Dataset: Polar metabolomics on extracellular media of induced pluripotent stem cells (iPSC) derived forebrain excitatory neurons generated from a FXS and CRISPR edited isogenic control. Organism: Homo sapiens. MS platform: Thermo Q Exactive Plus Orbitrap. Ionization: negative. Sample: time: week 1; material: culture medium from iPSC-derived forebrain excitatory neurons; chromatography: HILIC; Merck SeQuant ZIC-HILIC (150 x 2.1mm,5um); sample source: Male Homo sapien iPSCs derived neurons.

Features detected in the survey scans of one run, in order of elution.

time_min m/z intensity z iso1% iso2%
12.12 107.043 2.3e5 - - -
12.12 78.958 2.3e5 - - -
12.12 184.062 1.7e5 - - -
12.12 214.073 1.5e5 - - -
12.12 239.871 1.5e5 - - -
12.12 158.046 1.4e5 - - -
12.12 152.046 1.3e5 - - -
12.12 225.089 1.2e5 - - -
12.12 117.020 1.2e5 - - -
12.12 134.071 1.1e5 - - -
12.12 200.094 1.1e5 - - -
12.12 160.062 1.0e5 - - -
12.12 243.100 7.6e4 - - -
12.12 226.073 7.6e4 - - -
12.12 199.073 6.9e4 - - -
12.12 242.105 6.6e4 - - -
12.12 190.062 5.8e4 - - -
12.12 218.068 5.8e4 - - -
12.12 115.029 5.5e4 - - -
12.12 132.039 5.4e4 - - -
12.12 147.055 5.4e4 - - -
12.12 189.041 5.1e4 - - -
12.12 146.046 4.9e4 - - -
12.12 180.077 4.7e4 - - -
12.12 220.084 4.3e4 - - -
12.12 178.073 4.0e4 - - -
12.12 153.030 4.0e4 - - -
12.12 217.084 3.9e4 - - -
12.12 97.003 3.7e4 - - -
12.12 192.077 3.6e4 - - -
12.12 187.081 3.6e4 - - -
12.12 207.088 3.4e4 - - -
12.12 108.032 3.4e4 - - -
12.12 227.068 3.2e4 - - -
12.12 239.105 5.9e4 - - -
12.14 196.062 1.0e5 - - -
12.14 203.093 7.9e4 - - -
12.14 211.073 7.8e4 - - -
12.14 159.030 7.6e4 - - -
12.14 155.035 7.3e4 - - -
12.14 143.035 6.2e4 - - -
12.14 172.051 5.9e4 - - -
12.14 148.961 5.6e4 - - -
12.14 182.046 5.3e4 - - -
12.14 149.035 5.2e4 - - -
12.14 187.073 5.0e4 - - -
12.14 212.057 4.4e4 - - -
12.14 72.008 3.9e4 - - -
12.14 222.078 3.5e4 - - -
12.14 278.116 3.2e4 - - -
12.19 164.065 3.5e4 - - -
12.19 172.976 3.2e4 - - -
12.22 196.935 5.3e4 - - -
12.22 246.930 4.3e4 - - -
12.24 78.958 2.3e5 - - -
12.24 201.089 3.6e4 - - -
12.24 126.019 3.4e4 - - -
12.24 186.067 3.3e4 - - -
12.26 98.023 2.3e5 - - -
12.26 117.020 1.3e5 - - -
12.26 212.094 1.1e5 - - -
12.26 169.051 8.2e4 - - -
12.26 132.019 7.9e4 - - -
12.26 228.932 6.2e4 - - -
12.26 176.046 6.0e4 - - -
12.26 98.035 5.9e4 - - -
12.26 123.030 5.2e4 - - -
12.26 170.046 5.2e4 - - -
12.26 172.070 5.0e4 - - -
12.26 158.054 4.9e4 - - -
12.26 197.083 4.9e4 - - -
12.26 188.093 4.3e4 - - -
12.26 144.019 4.2e4 - - -
12.26 141.030 4.0e4 - - -
12.26 119.035 3.9e4 - - -
12.26 215.068 3.8e4 - - -
12.26 126.030 3.8e4 - - -
12.26 164.939 3.5e4 - - -
12.29 122.966 4.9e4 - - -
12.29 199.133 3.3e4 - - -
12.31 224.916 4.3e4 - - -
12.31 221.104 4.1e4 - - -
12.31 163.039 3.7e4 - - -
12.34 262.908 4.6e4 - - -
12.36 222.915 5.7e4 - - -
12.36 135.970 3.5e4 - - -
12.39 74.992 1.9e5 - - -
12.39 140.965 5.3e4 - - -
12.41 78.958 2.0e5 - - -
12.41 162.959 1.2e5 - - -
12.41 180.957 9.5e4 - - -
12.43 117.020 1.3e5 - - -
12.43 79.029 4.8e4 - - -
12.43 84.019 4.4e4 - - -
12.43 119.035 4.3e4 - - -
12.43 146.046 4.0e4 - - -
12.43 132.983 3.4e4 - - -
12.43 227.068 3.2e4 - - -
12.46 76.003 4.7e4 - - -
12.46 200.173 3.9e4 - - -
